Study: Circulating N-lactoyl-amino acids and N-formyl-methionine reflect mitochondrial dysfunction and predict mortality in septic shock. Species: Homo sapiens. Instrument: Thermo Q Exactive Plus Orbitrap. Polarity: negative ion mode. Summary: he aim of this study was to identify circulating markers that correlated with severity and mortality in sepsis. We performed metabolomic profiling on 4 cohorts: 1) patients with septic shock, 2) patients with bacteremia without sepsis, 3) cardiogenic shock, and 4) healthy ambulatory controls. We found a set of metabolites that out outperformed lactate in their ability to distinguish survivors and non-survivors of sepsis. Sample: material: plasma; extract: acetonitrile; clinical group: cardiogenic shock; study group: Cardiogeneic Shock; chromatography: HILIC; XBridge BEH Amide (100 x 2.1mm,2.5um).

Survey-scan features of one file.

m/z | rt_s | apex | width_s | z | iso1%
264.018 | 194 | 4.1e4 | 7 | - | -
439.161 | 194 | 4.0e4 | 11 | - | -
291.084 | 194 | 3.9e4 | 11 | - | -
291.075 | 194 | 3.9e4 | 7 | - | -
385.010 | 194 | 3.9e4 | 5 | - | -
261.134 | 194 | 3.2e4 | 6 | - | -
344.075 | 194 | 2.6e4 | 13 | - | -
268.801 | 195 | 5.6e5 | 11 | - | -
270.798 | 195 | 3.2e5 | 11 | - | -
158.939 | 195 | 1.8e5 | 14 | - | -
284.775 | 195 | 1.6e5 | 11 | - | -
313.120 | 195 | 1.5e5 | 13 | - | -
217.027 | 195 | 1.5e5 | 11 | - | -
193.062 | 195 | 1.3e5 | 11 | - | -
261.088 | 195 | 1.3e5 | 6 | - | -
188.093 | 195 | 1.1e5 | 12 | - | -
282.778 | 195 | 1.1e5 | 11 | - | -
272.796 | 195 | 1.0e5 | 11 | - | -
170.833 | 195 | 8.4e4 | 13 | - | -
250.982 | 195 | 8.4e4 | 12 | - | -
134.047 | 195 | 8.2e4 | 57 | - | -
186.077 | 195 | 7.2e4 | 11 | - | -
233.025 | 195 | 6.6e4 | 7 | - | -
386.716 | 195 | 6.5e4 | 9 | - | -
122.976 | 195 | 6.5e4 | 14 | - | -
168.836 | 195 | 6.3e4 | 12 | - | -
344.730 | 195 | 6.2e4 | 11 | - | -
442.142 | 195 | 5.1e4 | 11 | - | -
331.150 | 195 | 4.7e4 | 8 | - | -
442.677 | 195 | 4.3e4 | 5 | - | -
267.109 | 195 | 4.1e4 | 8 | - | -
175.098 | 195 | 4.1e4 | 5 | - | -
288.770 | 195 | 4.1e4 | 9 | - | -
202.961 | 195 | 4.1e4 | 12 | - | -
314.084 | 195 | 3.8e4 | 7 | - | -
257.151 | 195 | 3.8e4 | 8 | - | -
400.692 | 195 | 3.6e4 | 8 | - | -
265.070 | 195 | 3.5e4 | 6 | - | -
214.837 | 195 | 3.5e4 | 9 | - | -
458.652 | 195 | 3.3e4 | 5 | - | -
176.039 | 196 | 3.9e5 | 12 | - | -
162.842 | 196 | 3.8e5 | 14 | - | -
265.061 | 196 | 2.7e5 | 12 | - | -
328.757 | 196 | 1.5e5 | 9 | - | -
115.004 | 196 | 1.1e5 | 14 | - | -
137.892 | 196 | 1.1e5 | 14 | - | -
278.975 | 196 | 1.1e5 | 11 | - | -
175.001 | 196 | 1.0e5 | 9 | - | -
300.068 | 196 | 9.9e4 | 13 | - | -
526.248 | 196 | 9.8e4 | 11 | - | -
447.093 | 196 | 9.8e4 | 12 | - | -
465.249 | 196 | 9.6e4 | 13 | - | -
301.052 | 196 | 9.3e4 | 12 | - | -
257.043 | 196 | 8.4e4 | 12 | - | -
173.057 | 196 | 8.1e4 | 13 | - | -
275.982 | 196 | 8.0e4 | 11 | - | -
209.934 | 196 | 7.6e4 | 14 | - | -
334.118 | 196 | 7.1e4 | 7 | - | -
200.987 | 196 | 6.8e4 | 14 | - | -
384.718 | 196 | 6.8e4 | 7 | - | -
342.078 | 196 | 6.6e4 | 13 | - | -
327.067 | 196 | 5.7e4 | 9 | - | -
173.039 | 196 | 5.6e4 | 28 | - | -
273.057 | 196 | 5.4e4 | 13 | - | -
219.025 | 196 | 5.3e4 | 7 | - | -
444.674 | 196 | 4.5e4 | 6 | - | -
280.938 | 196 | 4.1e4 | 15 | - | -
402.689 | 196 | 3.9e4 | 6 | - | -
248.096 | 196 | 3.8e4 | 11 | - | -
134.037 | 196 | 3.6e4 | 12 | - | -
138.890 | 196 | 2.8e4 | 12 | - | -
71.014 | 197 | 4.7e5 | 14 | - | -
220.971 | 197 | 3.5e5 | 14 | - | -
164.840 | 197 | 3.5e5 | 13 | - | -
315.042 | 197 | 3.4e5 | 15 | - | -
137.036 | 197 | 1.8e5 | 23 | - | -
174.964 | 197 | 1.8e5 | 12 | - | -
245.061 | 197 | 1.6e5 | 8 | - | -
222.968 | 197 | 1.5e5 | 13 | - | -
163.040 | 197 | 1.4e5 | 12 | - | -
149.025 | 197 | 1.0e5 | 8 | - | -
292.071 | 197 | 6.8e4 | 8 | - | -
262.060 | 197 | 6.0e4 | 11 | - | -
184.005 | 197 | 5.4e4 | 6 | - | -
302.065 | 197 | 5.2e4 | 11 | - | -
277.978 | 197 | 5.1e4 | 10 | - | -
172.098 | 197 | 4.4e4 | 14 | - | -
243.046 | 197 | 4.3e4 | 13 | - | -
126.020 | 197 | 3.0e4 | 18 | - | -
276.978 | 198 | 2.7e5 | 12 | - | -
210.932 | 198 | 2.7e5 | 14 | - | -
132.868 | 198 | 1.8e5 | 39 | - | -
135.045 | 198 | 1.7e5 | 12 | - | -
231.028 | 198 | 1.5e5 | 12 | - | -
166.835 | 198 | 1.2e5 | 16 | - | -
250.021 | 198 | 9.7e4 | 13 | - | -
197.046 | 198 | 9.1e4 | 12 | - | -
199.038 | 198 | 6.9e4 | 7 | - | -
202.032 | 198 | 6.9e4 | 7 | - | -
168.832 | 198 | 5.8e4 | 14 | - | -
136.863 | 198 | 5.1e4 | 42 | - | -
214.997 | 198 | 5.0e4 | 16 | - | -
190.055 | 198 | 4.8e4 | 11 | - | -
251.004 | 198 | 3.8e4 | 17 | - | -
94.928 | 198 | 3.4e4 | 7 | - | -
221.971 | 198 | 3.3e4 | 14 | - | -
140.047 | 198 | 2.9e4 | 21 | - | -
330.919 | 200 | 5.4e5 | 12 | 1 | 25
252.942 | 200 | 4.9e5 | 24 | - | -
312.909 | 200 | 2.4e5 | 16 | - | -
200.035 | 200 | 1.9e5 | 8 | - | -
329.923 | 200 | 1.1e5 | 13 | - | -
166.984 | 200 | 1.1e5 | 18 | - | -
134.865 | 200 | 1.0e5 | 36 | - | -
277.090 | 200 | 8.4e4 | 8 | - | -
253.942 | 200 | 8.2e4 | 24 | - | -
253.019 | 200 | 6.4e4 | 15 | - | -
112.091 | 200 | 5.7e4 | 6 | - | -
311.912 | 200 | 4.8e4 | 14 | - | -
165.837 | 200 | 4.3e4 | 11 | - | -
222.991 | 200 | 3.6e4 | 22 | - | -
163.840 | 200 | 3.3e4 | 14 | - | -
283.110 | 200 | 2.6e4 | 7 | - | -
233.935 | 200 | 2.5e4 | 19 | - | -
130.889 | 200 | 2.4e4 | 19 | - | -
258.921 | 201 | 2.8e5 | 25 | - | -
254.939 | 201 | 1.7e5 | 26 | - | -
257.925 | 201 | 6.8e4 | 24 | - | -
90.010 | 201 | 6.7e4 | 62 | - | -
250.945 | 201 | 4.3e4 | 19 | - | -
367.055 | 201 | 3.1e4 | 9 | - | -
380.906 | 201 | 2.8e4 | 19 | - | -
530.302 | 201 | 2.6e4 | 7 | - | -
233.155 | 201 | 2.4e4 | 19 | - | -
276.932 | 202 | 1.2e5 | 24 | - | -
310.116 | 202 | 5.2e4 | 7 | - | -
275.935 | 202 | 2.7e4 | 18 | - | -
154.947 | 202 | 2.6e4 | 20 | - | -
259.921 | 203 | 4.4e4 | 25 | - | -
199.805 | 204 | 8.3e4 | 10 | - | -
385.028 | 204 | 2.7e4 | 8 | - | -
197.808 | 206 | 1.8e5 | 9 | - | -
245.078 | 206 | 1.7e5 | 9 | 1 | 10
185.022 | 206 | 1.7e5 | 15 | - | -
195.811 | 206 | 1.2e5 | 10 | - | -
187.019 | 206 | 5.6e4 | 15 | - | -
158.119 | 206 | 3.4e4 | 8 | - | -
260.918 | 206 | 3.2e4 | 20 | - | -
583.257 | 206 | 2.5e4 | 9 | - | -
193.013 | 207 | 1.0e5 | 9 | - | -
164.836 | 207 | 6.8e4 | 15 | - | -
77.016 | 207 | 6.1e4 | 8 | - | -
211.002 | 207 | 5.8e4 | 10 | - | -
305.055 | 208 | 3.8e5 | 9 | 1 | 11
114.031 | 208 | 1.6e5 | 9 | - | -
97.005 | 208 | 8.9e4 | 10 | - | -
195.011 | 208 | 3.3e4 | 8 | - | -
295.052 | 208 | 2.8e4 | 8 | - | -
293.055 | 210 | 9.2e4 | 9 | - | -
257.078 | 210 | 7.9e4 | 9 | - | -
248.024 | 211 | 2.9e4 | 10 | - | -
355.082 | 211 | 2.8e4 | 15 | - | -
619.289 | 212 | 5.1e5 | 6 | 1 | 32
597.306 | 212 | 1.1e5 | 6 | - | -
199.954 | 212 | 1.1e5 | 26 | - | -
599.321 | 212 | 9.2e4 | 8 | - | -
621.305 | 212 | 7.1e4 | 6 | - | -
411.108 | 212 | 2.7e4 | 6 | - | -
258.976 | 212 | 2.6e4 | 18 | - | -
595.289 | 213 | 2.1e5 | 6 | 1 | 29
98.949 | 213 | 2.1e5 | 11 | - | -
215.015 | 213 | 1.6e5 | 9 | - | -
217.012 | 213 | 6.0e4 | 9 | - | -
332.077 | 213 | 3.2e4 | 13 | - | -
498.990 | 213 | 2.5e4 | 16 | - | -
311.668 | 215 | 2.5e4 | 6 | - | -
262.621 | 216 | 3.4e5 | 6 | 2 | 32
197.958 | 216 | 2.1e5 | 30 | - | -
243.135 | 216 | 1.9e5 | 6 | - | -
526.248 | 216 | 1.2e5 | 8 | 1 | 28
217.062 | 216 | 7.7e4 | 18 | - | -
218.991 | 216 | 6.6e4 | 9 | - | -
200.951 | 216 | 5.7e4 | 26 | - | -
218.941 | 216 | 2.7e4 | 18 | - | -
840.003 | 216 | 2.6e4 | 9 | - | -
945.510 | 216 | 2.5e4 | 10 | - | -
193.979 | 217 | 1.4e5 | 21 | - | -
264.626 | 217 | 1.3e5 | 6 | - | -
611.380 | 217 | 1.1e5 | 12 | 1 | 41
467.265 | 217 | 7.1e4 | 6 | - | -
317.668 | 217 | 5.6e4 | 10 | - | -
357.097 | 217 | 5.1e4 | 9 | - | -
304.660 | 217 | 5.1e4 | 5 | - | -
550.246 | 217 | 5.0e4 | 5 | - | -
252.088 | 217 | 4.5e4 | 5 | - | -
180.053 | 217 | 4.0e4 | 9 | - | -
196.843 | 217 | 3.7e4 | 26 | - | -
356.983 | 217 | 2.9e4 | 9 | - | -
167.035 | 218 | 7.4e4 | 10 | - | -
695.999 | 218 | 4.5e4 | 5 | - | -
138.988 | 218 | 4.0e4 | 15 | - | -
323.668 | 218 | 3.9e4 | 10 | - | -
242.961 | 218 | 3.8e4 | 13 | - | -
329.483 | 218 | 3.5e4 | 20 | - | -
171.066 | 218 | 3.0e4 | 38 | - | -
269.212 | 218 | 2.8e4 | 13 | - | -
72.943 | 220 | 5.8e5 | 24 | - | -
70.946 | 220 | 5.8e5 | 24 | - | -
299.081 | 220 | 5.6e5 | 6 | 1 | 15
140.976 | 220 | 3.5e5 | 26 | 1 | 19
87.973 | 220 | 2.8e5 | 26 | - | -
264.102 | 220 | 2.0e5 | 6 | - | -
89.970 | 220 | 1.9e5 | 27 | - | -
168.030 | 220 | 1.9e5 | 6 | - | -
195.976 | 220 | 1.7e5 | 26 | - | -
288.779 | 220 | 1.6e5 | 15 | - | -
127.051 | 220 | 1.4e5 | 6 | - | -
74.940 | 220 | 1.3e5 | 21 | - | -
123.949 | 220 | 1.1e5 | 25 | - | -
99.926 | 220 | 1.0e5 | 25 | - | -
125.946 | 220 | 9.8e4 | 23 | - | -
197.973 | 220 | 9.1e4 | 25 | - | -
119.045 | 220 | 8.2e4 | 16 | - | -
106.923 | 220 | 6.2e4 | 26 | - | -
108.920 | 220 | 6.0e4 | 25 | - | -
245.093 | 220 | 5.1e4 | 5 | - | -
290.776 | 220 | 4.9e4 | 15 | - | -
138.056 | 220 | 4.3e4 | 10 | - | -
258.992 | 220 | 3.9e4 | 5 | - | -
330.481 | 220 | 3.8e4 | 15 | - | -
498.325 | 220 | 2.7e4 | 14 | - | -
354.986 | 220 | 2.6e4 | 13 | - | -
102.020 | 221 | 5.0e5 | 14 | - | -
112.999 | 221 | 3.6e5 | 12 | 1 | 10
166.018 | 221 | 3.4e5 | 6 | - | -
128.035 | 221 | 2.6e5 | 10 | - | -
127.015 | 221 | 1.6e5 | 21 | - | -
217.036 | 221 | 1.2e5 | 6 | - | -
196.029 | 221 | 1.2e5 | 7 | - | -
126.031 | 221 | 1.1e5 | 26 | - | -
302.115 | 221 | 1.1e5 | 5 | - | -
286.116 | 221 | 1.0e5 | 6 | - | -
203.050 | 221 | 1.0e5 | 6 | - | -
167.066 | 221 | 9.8e4 | 7 | - | -
159.066 | 221 | 8.8e4 | 11 | - | -
393.156 | 221 | 6.5e4 | 6 | - | -
112.015 | 221 | 6.3e4 | 30 | - | -
173.082 | 221 | 6.1e4 | 16 | - | -
94.995 | 221 | 5.4e4 | 16 | - | -
143.035 | 221 | 5.3e4 | 12 | - | -
280.993 | 221 | 5.2e4 | 10 | - | -
837.341 | 221 | 5.0e4 | 6 | - | -
314.644 | 221 | 4.7e4 | 9 | - | -
314.082 | 221 | 4.6e4 | 5 | - | -
257.176 | 221 | 4.6e4 | 5 | - | -
836.009 | 221 | 4.0e4 | 24 | - | -
108.030 | 221 | 3.7e4 | 12 | - | -
696.664 | 221 | 3.3e4 | 16 | - | -
838.672 | 221 | 3.1e4 | 15 | - | -
139.985 | 222 | 5.7e5 | 10 | - | -
105.053 | 222 | 5.3e5 | 6 | - | -
129.056 | 222 | 4.5e5 | 27 | 1 | 7
300.040 | 222 | 4.5e5 | 7 | - | -
129.036 | 222 | 3.0e5 | 6 | - | -
207.014 | 222 | 2.8e5 | 6 | - | -
252.063 | 222 | 2.7e5 | 5 | - | -
88.004 | 222 | 2.7e5 | 16 | - | -
145.014 | 222 | 2.6e5 | 23 | - | -
220.115 | 222 | 2.5e5 | 5 | - | -
94.981 | 222 | 2.5e5 | 6 | - | -
249.044 | 222 | 2.3e5 | 5 | - | -
79.957 | 222 | 2.3e5 | 5 | - | -
116.035 | 222 | 2.3e5 | 19 | - | -
142.051 | 222 | 2.1e5 | 14 | - | -
144.067 | 222 | 2.0e5 | 9 | - | -
197.068 | 222 | 2.0e5 | 10 | - | -
103.044 | 222 | 2.0e5 | 5 | - | -
132.055 | 222 | 1.9e5 | 5 | - | -
77.016 | 222 | 1.8e5 | 20 | - | -
158.082 | 222 | 1.8e5 | 7 | - | -
105.044 | 222 | 1.7e5 | 5 | - | -
152.002 | 222 | 1.6e5 | 6 | - | -
255.160 | 222 | 1.6e5 | 5 | - | -
210.033 | 222 | 1.6e5 | 5 | - | -
103.006 | 222 | 1.5e5 | 4 | - | -
103.043 | 222 | 1.5e5 | 6 | - | -
251.021 | 222 | 1.5e5 | 6 | - | -
93.997 | 222 | 1.5e5 | 4 | - | -
336.160 | 222 | 1.3e5 | 7 | 2 | 41
217.086 | 222 | 1.2e5 | 5 | - | -
103.074 | 222 | 1.2e5 | 5 | - | -
222.077 | 222 | 1.0e5 | 5 | - | -
275.095 | 222 | 1.0e5 | 6 | - | -
254.040 | 222 | 9.7e4 | 6 | - | -
273.008 | 222 | 9.2e4 | 5 | - | -
159.030 | 222 | 8.7e4 | 6 | - | -
224.057 | 222 | 8.6e4 | 5 | - | -
105.019 | 222 | 8.5e4 | 29 | - | -
139.017 | 222 | 8.5e4 | 9 | - | -
337.168 | 222 | 8.0e4 | 7 | - | -
279.233 | 222 | 7.4e4 | 17 | - | -
220.105 | 222 | 7.3e4 | 5 | - | -
192.981 | 222 | 7.1e4 | 5 | - | -
188.093 | 222 | 6.8e4 | 6 | - | -
172.062 | 222 | 6.4e4 | 7 | - | -
278.113 | 222 | 6.3e4 | 5 | - | -
187.098 | 222 | 6.1e4 | 30 | - | -
250.025 | 222 | 5.7e4 | 5 | - | -
206.017 | 222 | 5.4e4 | 12 | - | -
124.040 | 222 | 4.7e4 | 27 | - | -
157.051 | 222 | 4.2e4 | 33 | - | -
145.087 | 222 | 4.0e4 | 10 | - | -
126.056 | 222 | 3.6e4 | 36 | - | -
156.912 | 222 | 3.4e4 | 6 | - | -
235.120 | 222 | 3.3e4 | 6 | - | -
194.989 | 222 | 3.1e4 | 15 | - | -
167.046 | 223 | 3.8e5 | 14 | - | -
144.030 | 223 | 3.8e5 | 6 | - | -
189.004 | 223 | 2.0e5 | 11 | - | -
186.114 | 223 | 1.8e5 | 5 | - | -
284.991 | 223 | 1.6e5 | 7 | - | -
249.061 | 223 | 1.5e5 | 5 | - | -
183.139 | 223 | 1.3e5 | 5 | - | -
180.034 | 223 | 1.3e5 | 6 | - | -
302.644 | 223 | 1.0e5 | 15 | - | -
252.080 | 223 | 9.9e4 | 5 | - | -
288.010 | 223 | 9.3e4 | 6 | - | -
195.033 | 223 | 9.0e4 | 10 | - | -
112.040 | 223 | 8.7e4 | 25 | - | -
248.064 | 223 | 7.5e4 | 14 | - | -
234.081 | 223 | 7.4e4 | 6 | - | -
332.017 | 223 | 7.1e4 | 5 | - | -
152.023 | 223 | 6.7e4 | 9 | - | -
118.970 | 223 | 6.0e4 | 40 | - | -
134.013 | 223 | 5.8e4 | 7 | - | -
310.660 | 223 | 5.7e4 | 11 | - | -
278.938 | 223 | 5.0e4 | 24 | - | -
284.268 | 223 | 4.9e4 | 33 | - | -
328.002 | 223 | 4.8e4 | 5 | - | -
227.202 | 223 | 4.3e4 | 36 | - | -
159.103 | 223 | 3.6e4 | 7 | - | -
135.045 | 223 | 3.3e4 | 11 | - | -
297.652 | 223 | 3.3e4 | 9 | - | -
127.077 | 223 | 2.9e4 | 11 | - | -
100.041 | 223 | 2.8e4 | 11 | - | -
115.040 | 225 | 5.3e5 | 10 | 1 | 6
139.007 | 225 | 2.6e5 | 6 | - | -
158.046 | 225 | 1.5e5 | 7 | - | -
267.035 | 225 | 8.4e4 | 6 | - | -
406.976 | 225 | 6.8e4 | 6 | - | -
356.915 | 225 | 5.6e4 | 11 | - | -
111.045 | 225 | 4.7e4 | 6 | - | -
123.020 | 225 | 4.1e4 | 35 | - | -
169.087 | 225 | 3.7e4 | 14 | - | -
312.909 | 226 | 2.7e5 | 9 | 1 | 26
137.083 | 226 | 2.4e5 | 11 | - | -
128.047 | 226 | 2.0e5 | 6 | - | -
243.160 | 226 | 1.1e5 | 6 | - | -
290.644 | 226 | 1.0e5 | 10 | 2 | 30
230.997 | 226 | 9.3e4 | 6 | - | -
316.660 | 226 | 9.3e4 | 11 | - | -
96.960 | 226 | 7.0e4 | 15 | - | -
190.018 | 226 | 5.8e4 | 7 | - | -
150.056 | 226 | 5.3e4 | 12 | - | -
303.012 | 226 | 4.8e4 | 7 | - | -
108.020 | 226 | 4.0e4 | 12 | - | -
239.040 | 226 | 3.9e4 | 5 | - | -
232.976 | 227 | 3.6e5 | 6 | - | -
100.004 | 227 | 3.4e5 | 9 | - | -
500.279 | 227 | 2.4e5 | 7 | 1 | 28
230.023 | 227 | 1.4e5 | 5 | - | -
322.093 | 227 | 1.2e5 | 6 | - | -
301.636 | 227 | 1.1e5 | 6 | - | -
303.652 | 227 | 9.2e4 | 14 | - | -
629.174 | 227 | 8.4e4 | 12 | - | -
289.189 | 227 | 7.8e4 | 5 | - | -
395.128 | 227 | 7.3e4 | 7 | - | -
137.987 | 227 | 6.6e4 | 9 | - | -
253.145 | 227 | 6.4e4 | 12 | - | -
311.912 | 227 | 6.3e4 | 9 | - | -
220.887 | 227 | 5.5e4 | 50 | - | -
128.892 | 227 | 5.2e4 | 16 | - | -
300.968 | 227 | 5.1e4 | 20 | - | -
315.652 | 227 | 4.9e4 | 14 | - | -
323.134 | 227 | 4.6e4 | 7 | - | -
146.867 | 227 | 4.6e4 | 17 | - | -
359.152 | 227 | 3.9e4 | 5 | - | -
139.051 | 227 | 3.8e4 | 22 | - | -
255.114 | 227 | 3.5e4 | 5 | - | -
241.218 | 227 | 2.6e4 | 19 | - | -
210.932 | 228 | 4.8e5 | 9 | - | -
160.936 | 228 | 3.2e5 | 6 | - | -
132.900 | 228 | 2.3e5 | 16 | - | -
407.110 | 228 | 1.8e5 | 6 | - | -
137.892 | 228 | 1.7e5 | 18 | - | -
169.834 | 228 | 1.4e5 | 24 | - | -
209.934 | 228 | 1.3e5 | 7 | - | -
234.931 | 228 | 1.3e5 | 11 | - | -
286.912 | 228 | 1.0e5 | 7 | - | -
325.166 | 228 | 1.0e5 | 7 | - | -
